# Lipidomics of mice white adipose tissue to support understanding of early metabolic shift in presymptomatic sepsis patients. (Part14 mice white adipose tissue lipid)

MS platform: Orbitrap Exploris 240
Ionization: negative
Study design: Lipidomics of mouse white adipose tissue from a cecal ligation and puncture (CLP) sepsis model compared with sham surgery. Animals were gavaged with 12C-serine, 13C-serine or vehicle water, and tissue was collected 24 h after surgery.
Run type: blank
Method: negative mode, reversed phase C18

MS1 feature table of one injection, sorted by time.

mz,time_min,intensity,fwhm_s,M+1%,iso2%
273.881,12.23,2.5e4,9,-,-
227.931,12.23,2.3e4,4,-,-
356.910,12.23,2.3e4,5,-,-
236.759,12.23,2.2e4,13,-,-
393.172,12.24,2.8e4,44,-,-
603.810,12.24,2.6e4,20,-,-
566.773,12.25,3.2e4,10,-,-
343.910,12.26,3.6e4,27,-,-
201.822,12.26,2.4e4,11,-,-
320.876,12.29,2.6e4,17,-,-
619.223,12.31,2.5e4,7,-,-
411.881,12.31,2.2e4,21,-,-
223.848,12.32,2.5e4,52,-,-
342.825,12.33,3.0e4,15,-,-
491.359,12.34,3.2e4,8,-,-
648.789,12.34,2.2e4,5,-,-
277.821,12.34,2.2e4,7,-,-
443.831,12.35,2.4e4,9,-,-
588.820,12.36,3.4e4,56,-,-
313.856,12.36,2.5e4,16,-,-
293.884,12.36,2.5e4,22,-,-
244.849,12.36,2.3e4,7,-,-
379.935,12.38,3.4e4,53,-,-
233.155,12.38,3.0e4,31,-,-
204.957,12.38,2.4e4,22,-,-
696.794,12.38,2.4e4,11,-,-
755.763,12.38,2.2e4,4,-,-
617.226,12.39,2.5e4,11,-,-
238.932,12.39,2.3e4,28,-,-
227.796,12.40,3.6e4,15,-,-
306.919,12.40,2.5e4,19,-,-
355.855,12.40,2.2e4,3,-,-
231.878,12.40,2.2e4,22,-,-
768.792,12.41,3.7e4,75,-,-
450.844,12.41,3.1e4,24,-,-
305.900,12.42,2.3e4,28,-,-
575.793,12.42,2.3e4,11,-,-
566.774,12.43,3.1e4,7,-,-
280.825,12.43,2.5e4,3,-,-
384.875,12.44,3.2e4,27,-,-
693.790,12.44,2.8e4,15,-,-
241.883,12.44,2.4e4,28,-,-
560.885,12.44,2.2e4,6,-,-
644.786,12.46,2.6e4,22,-,-
238.871,12.46,2.4e4,9,-,-
625.804,12.47,3.8e4,43,-,-
272.959,12.47,3.0e4,30,-,-
206.966,12.47,2.8e4,15,-,-
473.851,12.49,4.1e4,26,-,-
576.802,12.49,3.3e4,13,-,-
381.858,12.49,2.3e4,15,-,-
306.909,12.49,2.2e4,28,-,-
446.829,12.49,2.2e4,9,-,-
628.805,12.50,4.1e4,13,-,-
686.773,12.50,2.7e4,13,-,-
400.783,12.50,2.3e4,5,-,-
277.821,12.51,3.1e4,5,-,-
634.821,12.52,2.6e4,22,-,-
275.879,12.52,2.5e4,19,-,-
208.937,12.53,2.9e4,9,-,-
748.744,12.53,2.3e4,9,-,-
385.893,12.53,2.2e4,9,-,-
514.833,12.54,2.2e4,5,-,-
449.847,12.54,2.2e4,5,-,-
525.867,12.55,3.2e4,6,-,-
755.762,12.56,3.2e4,8,-,-
603.810,12.56,3.0e4,38,-,-
635.759,12.56,2.7e4,24,-,-
712.838,12.56,2.3e4,7,-,-
389.891,12.57,3.5e4,79,-,-
573.790,12.57,3.1e4,16,-,-
324.882,12.57,2.7e4,16,-,-
238.858,12.57,2.2e4,11,-,-
557.816,12.59,5.0e4,82,-,-
660.825,12.59,3.4e4,13,-,-
411.881,12.59,2.4e4,22,-,-
576.174,12.59,2.3e4,3,-,-
569.846,12.60,2.6e4,21,-,-
506.132,12.60,2.6e4,13,-,-
236.759,12.60,2.2e4,14,-,-
328.881,12.61,2.5e4,34,-,-
229.881,12.61,2.2e4,25,-,-
204.980,12.61,2.2e4,5,-,-
243.947,12.64,2.8e4,27,-,-
314.736,12.64,2.2e4,5,-,-
486.882,12.65,4.1e4,29,-,-
258.916,12.65,2.6e4,7,-,-
318.852,12.65,2.5e4,15,-,-
238.871,12.65,2.4e4,6,-,-
703.749,12.66,2.8e4,3,-,-
230.766,12.67,5.0e4,7,-,-
631.818,12.67,2.6e4,28,-,-
381.858,12.67,2.6e4,16,-,-
309.174,12.70,2.5e4,7,-,-
680.757,12.71,3.1e4,19,-,-
280.825,12.71,2.9e4,15,-,-
728.812,12.71,2.3e4,7,-,-
244.849,12.72,2.3e4,7,-,-
526.849,12.72,2.2e4,11,-,-
748.744,12.73,2.8e4,9,-,-
500.141,12.73,2.4e4,15,-,-
204.957,12.74,2.9e4,6,-,-
722.795,12.74,2.8e4,45,-,-
254.924,12.74,2.5e4,5,-,-
504.804,12.76,3.0e4,9,-,-
454.135,12.77,2.3e4,9,-,-
305.900,12.77,2.3e4,7,-,-
247.840,12.78,3.0e4,56,-,-
379.156,12.79,2.7e4,9,-,-
277.821,12.79,2.6e4,18,-,-
436.877,12.79,2.2e4,6,-,-
366.906,12.81,4.0e4,4,-,-
319.889,12.81,3.2e4,24,-,-
342.825,12.81,3.2e4,9,-,-
314.736,12.81,2.7e4,9,-,-
312.739,12.81,2.3e4,5,-,-
298.157,12.81,2.2e4,6,-,-
541.839,12.82,3.2e4,42,-,-
755.762,12.83,3.0e4,10,-,-
437.814,12.83,2.6e4,7,-,-
384.875,12.84,2.9e4,17,-,-
628.806,12.84,2.4e4,17,-,-
257.768,12.84,2.2e4,9,-,-
574.177,12.85,3.4e4,75,-,-
272.959,12.85,2.4e4,16,-,-
329.085,12.85,2.2e4,4,-,-
201.941,12.86,2.3e4,17,-,-
233.915,12.87,3.6e4,31,-,-
660.825,12.88,2.7e4,17,-,-
206.966,12.88,2.4e4,13,-,-
238.858,12.89,3.7e4,10,-,-
507.801,12.89,2.4e4,9,-,-
429.877,12.91,2.4e4,9,-,-
774.808,12.93,2.7e4,7,-,-
573.789,12.94,2.7e4,13,-,-
436.877,12.95,2.4e4,5,-,-
582.880,12.95,2.3e4,13,-,-
320.876,12.96,2.2e4,14,-,-
281.854,12.97,2.3e4,6,-,-
208.937,12.97,2.3e4,12,-,-
248.850,12.98,2.4e4,27,-,-
324.882,12.98,2.4e4,10,-,-
450.845,12.98,2.3e4,16,-,-
634.761,12.99,2.6e4,7,-,-
243.947,12.99,2.4e4,17,-,-
644.786,12.99,2.3e4,7,-,-
307.856,13.00,3.1e4,51,-,-
520.832,13.00,2.3e4,7,-,-
234.912,13.03,2.7e4,13,-,-
254.917,13.03,2.7e4,12,-,-
430.860,13.04,5.0e4,46,-,-
353.200,13.04,3.2e4,15,-,-
381.858,13.05,2.6e4,13,-,-
422.230,13.07,2.7e4,6,-,-
233.155,13.07,2.3e4,8,-,-
227.494,13.07,2.3e4,28,-,-
293.179,13.09,4.4e4,17,-,-
454.134,13.09,3.7e4,35,-,-
566.835,13.09,3.7e4,31,-,-
445.109,13.09,2.5e4,20,-,-
441.127,13.09,2.3e4,7,-,-
443.831,13.09,2.2e4,5,-,-
491.830,13.09,2.2e4,6,-,-
361.889,13.10,3.0e4,23,-,-
213.871,13.11,3.2e4,7,-,-
337.205,13.11,2.9e4,6,-,-
275.906,13.12,4.3e4,46,-,-
296.882,13.12,3.8e4,6,-,-
535.289,13.12,2.9e4,9,-,-
569.846,13.14,2.9e4,6,-,-
266.968,13.14,2.6e4,11,-,-
273.918,13.15,4.2e4,13,-,-
517.112,13.15,3.4e4,11,-,-
227.932,13.15,2.4e4,5,-,-
563.833,13.15,2.2e4,20,-,-
305.216,13.16,4.2e4,11,-,-
458.129,13.16,4.1e4,21,-,-
455.140,13.16,2.3e4,8,-,-
466.161,13.17,4.1e4,24,-,-
407.187,13.17,3.2e4,11,-,-
546.183,13.17,3.1e4,6,-,-
227.493,13.18,3.1e4,33,-,-
208.937,13.18,3.0e4,12,-,-
1202.135,13.19,4.6e4,3,-,-
309.174,13.19,4.2e4,11,-,-
305.899,13.19,4.1e4,27,-,-
417.078,13.19,4.0e4,16,-,-
359.871,13.19,3.9e4,14,-,-
264.030,13.19,3.5e4,10,-,-
214.783,13.19,2.6e4,12,-,-
572.851,13.19,2.5e4,5,-,-
204.957,13.19,2.2e4,14,-,-
627.255,13.20,5.3e4,38,-,-
323.900,13.20,3.6e4,48,-,-
305.927,13.20,3.6e4,18,-,-
525.144,13.20,3.5e4,10,-,-
378.275,13.20,3.2e4,11,-,-
490.112,13.20,3.1e4,15,-,-
504.864,13.20,2.8e4,10,-,-
284.899,13.20,2.8e4,16,-,-
222.811,13.21,4.4e4,20,-,-
277.821,13.21,3.9e4,21,-,-
206.966,13.21,3.3e4,16,-,-
206.979,13.21,3.2e4,14,-,-
486.881,13.21,2.5e4,7,-,-
201.071,13.22,4.6e4,24,-,-
515.114,13.22,4.5e4,21,-,-
221.850,13.22,3.1e4,10,-,-
204.980,13.22,2.4e4,35,-,-
274.960,13.23,3.5e4,16,-,-
320.875,13.23,2.4e4,11,-,-
250.981,13.25,4.3e4,19,-,-
259.897,13.25,4.0e4,27,-,-
554.213,13.25,3.5e4,21,-,-
536.152,13.25,3.4e4,8,-,-
234.912,13.25,2.4e4,8,-,-
391.887,13.26,5.3e4,28,-,-
534.156,13.26,3.5e4,3,-,-
262.858,13.26,2.4e4,5,-,-
584.206,13.27,5.3e4,33,-,-
593.121,13.27,4.1e4,4,-,-
560.885,13.27,3.5e4,17,-,-
326.903,13.28,4.9e4,10,-,-
384.160,13.28,4.8e4,10,-,-
233.915,13.28,3.4e4,4,-,-
243.947,13.28,3.0e4,13,-,-
535.288,13.29,5.3e4,12,-,-
498.847,13.29,4.9e4,20,-,-
200.940,13.29,4.4e4,5,-,-
546.182,13.29,4.0e4,6,-,-
452.922,13.29,3.7e4,7,-,-
366.905,13.29,3.2e4,8,-,-
329.085,13.30,2.9e4,21,-,-
609.194,13.31,5.1e4,32,-,-
500.141,13.31,4.9e4,24,-,-
299.905,13.31,4.7e4,38,-,-
265.887,13.31,4.6e4,31,-,-
495.845,13.31,4.1e4,45,-,-
412.192,13.31,4.1e4,8,-,-
449.312,13.31,4.0e4,20,-,-
248.849,13.31,3.4e4,12,-,-
211.831,13.31,2.3e4,5,-,-
610.190,13.32,5.4e4,31,-,-
564.148,13.32,5.3e4,32,-,-
281.950,13.32,4.2e4,12,-,-
457.879,13.32,3.6e4,18,-,-
482.165,13.32,3.5e4,10,-,-
411.881,13.32,3.3e4,32,-,-
569.846,13.33,4.6e4,56,-,-
690.261,13.34,3.8e4,15,-,-
302.899,13.34,3.3e4,6,-,-
562.149,13.34,3.2e4,5,-,-
689.266,13.34,2.7e4,5,-,-
370.886,13.35,4.8e4,5,-,-
629.201,13.35,4.0e4,18,-,-
459.326,13.35,3.5e4,12,-,-
246.852,13.35,3.3e4,10,-,-
517.112,13.36,5.3e4,12,-,-
620.219,13.36,5.3e4,33,-,-
273.918,13.36,5.0e4,12,-,-
492.898,13.36,4.6e4,22,-,-
274.960,13.36,3.6e4,18,-,-
614.227,13.36,3.3e4,8,-,-
660.824,13.36,2.8e4,7,-,-
473.851,13.36,2.7e4,5,-,-
463.896,13.36,2.7e4,5,-,-
506.132,13.38,5.2e4,18,-,-
534.155,13.38,3.9e4,7,-,-
598.853,13.38,3.6e4,4,-,-
563.832,13.38,3.1e4,8,-,-
342.825,13.38,2.3e4,6,-,-
706.820,13.39,3.4e4,4,-,-
293.884,13.39,2.9e4,4,-,-
419.074,13.40,4.8e4,26,-,-
592.836,13.40,3.6e4,23,-,-
631.198,13.40,3.4e4,9,-,-
284.899,13.40,3.2e4,5,-,-
434.892,13.40,2.3e4,5,-,-
309.895,13.41,3.7e4,35,-,-
203.941,13.42,4.3e4,7,-,-
423.842,13.42,2.8e4,6,-,-
242.852,13.42,2.4e4,41,-,-
445.109,13.43,5.2e4,27,-,-
389.892,13.43,3.0e4,5,-,-
448.099,13.44,4.8e4,40,-,-
417.077,13.44,3.7e4,12,-,-
227.796,13.44,2.7e4,15,-,-
491.830,13.44,2.6e4,12,-,-
639.229,13.45,3.9e4,14,-,-
306.938,13.45,3.7e4,5,-,-
486.881,13.45,2.5e4,3,-,-
203.060,13.46,4.3e4,24,-,-
546.183,13.46,3.0e4,22,-,-
313.054,13.46,2.8e4,14,-,-
233.915,13.47,3.9e4,16,-,-
638.833,13.48,4.9e4,7,-,-
631.819,13.48,3.8e4,25,-,-
213.870,13.48,3.5e4,9,-,-
236.929,13.48,2.7e4,10,-,-
712.837,13.49,4.6e4,28,-,-
456.861,13.49,3.7e4,27,-,-
625.803,13.49,3.3e4,20,-,-
298.156,13.51,2.7e4,8,-,-
593.122,13.52,3.0e4,6,-,-
563.833,13.52,2.9e4,45,-,-
271.007,13.52,2.6e4,5,-,-
581.526,13.53,5.3e4,64,-,-
575.179,13.53,3.8e4,19,-,-
636.280,13.53,2.4e4,6,-,-
695.546,13.54,3.8e4,12,-,-
515.114,13.54,3.8e4,14,-,-
447.106,13.54,3.8e4,42,-,-
326.904,13.54,3.7e4,92,-,-
634.822,13.54,3.6e4,33,-,-
285.853,13.55,3.7e4,20,-,-
206.979,13.55,3.1e4,9,-,-
305.899,13.55,2.9e4,57,-,-
614.228,13.55,2.8e4,3,-,-
322.886,13.55,2.5e4,7,-,-
243.947,13.55,2.4e4,45,-,-
689.266,13.56,2.4e4,5,-,-
731.312,13.57,3.3e4,7,-,-
204.980,13.58,2.9e4,51,-,-
366.905,13.58,2.7e4,57,-,-
696.549,13.59,2.2e4,3,-,-
557.816,13.60,3.0e4,21,-,-
252.916,13.60,2.5e4,4,-,-
780.823,13.60,2.5e4,3,-,-
342.007,13.60,2.2e4,4,-,-
1278.154,13.62,4.9e4,3,-,-
384.875,13.62,2.8e4,22,-,-
211.831,13.62,2.7e4,55,-,-
234.912,13.62,2.7e4,26,-,-
306.938,13.62,2.6e4,22,-,-
258.916,13.62,2.4e4,13,-,-
1165.260,13.63,5.3e4,3,82,-
412.192,13.63,3.1e4,12,-,-
660.824,13.63,2.8e4,16,-,-
222.842,13.63,2.6e4,9,-,-
502.859,13.64,2.7e4,25,-,-
484.834,13.64,2.5e4,5,-,-
559.818,13.64,2.4e4,23,-,-
204.957,13.64,2.3e4,16,-,-
383.189,13.67,4.5e4,24,-,-
246.892,13.67,2.7e4,7,-,-
667.515,13.67,2.4e4,12,-,-
525.866,13.67,2.4e4,58,-,-
384.861,13.67,2.2e4,12,-,-
236.929,13.68,2.8e4,15,-,-
200.940,13.68,2.7e4,12,-,-
691.263,13.68,2.6e4,8,-,-
454.134,13.68,2.4e4,26,-,-
728.341,13.69,3.9e4,8,42,102
362.874,13.69,3.7e4,20,-,-
265.904,13.69,2.5e4,16,-,-
213.870,13.70,2.7e4,5,-,-
331.979,13.70,2.6e4,9,-,-
255.922,13.70,2.4e4,36,-,-
457.879,13.70,2.4e4,48,-,-
482.811,13.71,2.5e4,41,-,-
720.281,13.72,2.6e4,9,-,-
353.200,13.72,2.3e4,11,-,-
517.112,13.72,2.2e4,38,-,-
271.007,13.73,2.5e4,32,-,-
614.228,13.73,2.4e4,20,-,-
289.939,13.73,2.4e4,13,-,-
342.824,13.75,3.1e4,84,-,-
680.232,13.75,2.6e4,7,-,-
636.282,13.76,2.2e4,9,-,-
241.883,13.76,2.2e4,10,-,-
222.811,13.78,3.2e4,53,-,-
233.915,13.78,2.8e4,13,-,-
686.772,13.79,2.9e4,13,-,-
290.934,13.79,2.7e4,20,-,-
723.578,13.79,2.3e4,11,-,-
774.807,13.80,2.9e4,5,-,-
591.838,13.81,2.4e4,14,-,-
523.850,13.81,2.4e4,34,-,-
622.856,13.81,2.3e4,9,-,-
305.927,13.82,2.7e4,25,-,-
262.892,13.83,2.7e4,41,-,-
265.850,13.84,3.6e4,35,-,-
203.844,13.84,2.7e4,15,-,-
593.853,13.84,2.5e4,13,-,-
295.043,13.84,2.3e4,23,-,-
513.169,13.86,2.6e4,34,-,-
304.940,13.86,2.4e4,66,-,-
222.842,13.86,2.3e4,22,-,-
722.279,13.87,2.8e4,12,-,-
705.822,13.87,2.3e4,10,-,-
443.865,13.87,2.2e4,40,-,-
331.979,13.88,2.2e4,24,-,-
678.235,13.89,2.7e4,47,-,-
381.859,13.89,2.6e4,32,-,-
709.562,13.89,2.6e4,30,-,-
254.924,13.89,2.2e4,19,-,-
357.878,13.90,2.2e4,11,-,-
582.530,13.91,2.4e4,32,-,-
659.826,13.91,2.3e4,5,-,-
738.598,13.92,3.6e4,9,-,-
